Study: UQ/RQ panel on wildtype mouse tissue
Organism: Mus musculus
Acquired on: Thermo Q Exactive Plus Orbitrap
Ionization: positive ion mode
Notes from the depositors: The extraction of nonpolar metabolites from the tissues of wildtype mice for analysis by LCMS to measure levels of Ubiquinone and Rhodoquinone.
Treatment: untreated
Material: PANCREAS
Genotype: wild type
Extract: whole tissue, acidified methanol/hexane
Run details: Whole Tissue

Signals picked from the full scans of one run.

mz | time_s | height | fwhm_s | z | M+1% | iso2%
903.598 | 1 | 1.9e4 | 1 | - | - | -
907.588 | 3 | 2.1e4 | 2 | - | - | -
785.601 | 3 | 1.9e4 | 1 | - | - | -
850.477 | 3 | 1.9e4 | 1 | - | - | -
903.587 | 3 | 2.1e4 | 1 | - | - | -
876.559 | 4 | 3.8e4 | 14 | - | - | -
785.609 | 4 | 1.9e4 | 1 | - | - | -
771.540 | 4 | 1.9e4 | 2 | - | - | -
804.464 | 4 | 1.8e4 | 1 | - | - | -
750.825 | 4 | 1.6e4 | 3 | - | - | -
864.574 | 4 | 1.7e4 | 3 | - | - | -
720.579 | 4 | 1.9e4 | 3 | - | - | -
878.568 | 4 | 1.7e4 | 1 | - | - | -
907.615 | 5 | 2.1e4 | 3 | - | - | -
850.476 | 5 | 1.9e4 | 3 | - | - | -
824.457 | 5 | 1.8e4 | 14 | - | - | -
932.529 | 6 | 1.7e4 | 3 | - | - | -
880.612 | 6 | 2.7e4 | 5 | - | - | -
732.541 | 6 | 2.1e4 | 3 | - | - | -
929.558 | 6 | 1.6e4 | 3 | - | - | -
890.610 | 6 | 2.3e4 | 6 | - | - | -
908.524 | 7 | 1.8e4 | 2 | - | - | -
907.606 | 7 | 2.3e4 | 1 | - | - | -
720.585 | 7 | 2.2e4 | 2 | - | - | -
796.564 | 7 | 2.1e4 | 4 | - | - | -
907.588 | 7 | 2.3e4 | 2 | - | - | -
785.596 | 8 | 2.1e4 | 8 | - | - | -
834.507 | 8 | 2.1e4 | 1 | 1 | 66 | -
880.585 | 8 | 2.2e4 | 2 | - | - | -
771.545 | 8 | 1.9e4 | 4 | - | - | -
877.552 | 9 | 1.9e4 | 1 | - | - | -
850.475 | 9 | 1.7e4 | 2 | - | - | -
903.577 | 9 | 2.0e4 | 1 | - | - | -
874.481 | 10 | 2.2e4 | 2 | - | - | -
881.517 | 10 | 1.7e4 | 1 | - | - | -
880.607 | 10 | 3.0e4 | 2 | - | - | -
878.576 | 10 | 2.3e4 | 5 | - | - | -
732.541 | 10 | 2.2e4 | 3 | - | - | -
843.668 | 10 | 1.6e4 | 11 | - | - | -
813.679 | 11 | 3.3e4 | 3 | - | - | -
877.553 | 11 | 1.9e4 | 1 | - | - | -
839.532 | 11 | 4.2e4 | 1 | - | - | -
796.561 | 11 | 2.1e4 | 2 | - | - | -
874.494 | 11 | 2.1e4 | 2 | - | - | -
890.609 | 12 | 2.1e4 | 2 | - | - | -
785.594 | 12 | 1.7e4 | 1 | - | - | -
874.482 | 12 | 2.2e4 | 1 | - | - | -
834.489 | 12 | 2.1e4 | 1 | - | - | -
746.509 | 12 | 5.3e4 | 2 | - | - | -
802.634 | 12 | 1.8e4 | 12 | - | - | -
877.566 | 13 | 2.0e4 | 1 | - | - | -
720.567 | 13 | 2.0e4 | 2 | - | - | -
850.476 | 13 | 1.9e4 | 2 | - | - | -
720.575 | 13 | 2.3e4 | 6 | - | - | -
907.586 | 13 | 1.7e4 | 1 | - | - | -
785.604 | 13 | 2.1e4 | 2 | - | - | -
731.549 | 13 | 4.4e4 | 2 | 1 | 34 | -
903.592 | 14 | 2.2e4 | 3 | - | - | -
764.624 | 14 | 3.1e4 | 1 | - | - | -
874.481 | 14 | 2.2e4 | 3 | - | - | -
785.593 | 14 | 1.8e4 | 3 | - | - | -
832.242 | 14 | 1.6e4 | 22 | - | - | -
876.552 | 14 | 3.9e4 | 2 | - | - | -
854.569 | 14 | 1.7e4 | 18 | - | - | -
804.557 | 14 | 1.6e4 | 2 | - | - | -
705.588 | 15 | 2.2e4 | 6 | - | - | -
903.594 | 15 | 1.9e4 | 2 | - | - | -
771.564 | 15 | 1.9e4 | 1 | - | - | -
877.557 | 15 | 1.8e4 | 2 | - | - | -
804.569 | 15 | 1.9e4 | 1 | - | - | -
764.623 | 15 | 2.0e4 | 2 | - | - | -
834.485 | 16 | 2.3e4 | 4 | - | - | -
890.590 | 16 | 2.2e4 | 7 | - | - | -
880.610 | 16 | 3.5e4 | 4 | - | - | -
907.613 | 16 | 2.6e4 | 4 | - | - | -
882.502 | 16 | 1.7e4 | 7 | - | - | -
746.507 | 16 | 5.0e4 | 2 | - | - | -
877.567 | 16 | 2.0e4 | 2 | - | - | -
747.610 | 16 | 2.1e4 | 3 | - | - | -
732.556 | 16 | 1.6e4 | 2 | - | - | -
878.575 | 17 | 2.2e4 | 3 | - | - | -
880.584 | 17 | 2.7e4 | 1 | - | - | -
864.563 | 17 | 2.2e4 | 7 | - | - | -
785.603 | 17 | 1.9e4 | 4 | - | - | -
903.591 | 17 | 2.2e4 | 5 | - | - | -
864.559 | 17 | 2.1e4 | 4 | - | - | -
850.475 | 17 | 1.8e4 | 4 | - | - | -
731.550 | 17 | 4.0e4 | 3 | - | - | -
839.557 | 18 | 4.9e4 | 5 | - | - | -
804.557 | 18 | 2.2e4 | 3 | - | - | -
834.486 | 18 | 2.2e4 | 2 | - | - | -
880.610 | 18 | 3.4e4 | 3 | - | - | -
890.606 | 18 | 2.4e4 | 6 | - | - | -
705.592 | 18 | 2.0e4 | 1 | - | - | -
747.509 | 18 | 1.8e4 | 1 | - | - | -
732.541 | 19 | 2.4e4 | 3 | - | - | -
881.499 | 19 | 1.6e4 | 2 | - | - | -
932.531 | 20 | 1.9e4 | 14 | - | - | -
877.553 | 20 | 1.8e4 | 8 | - | - | -
880.583 | 20 | 2.9e4 | 1 | - | - | -
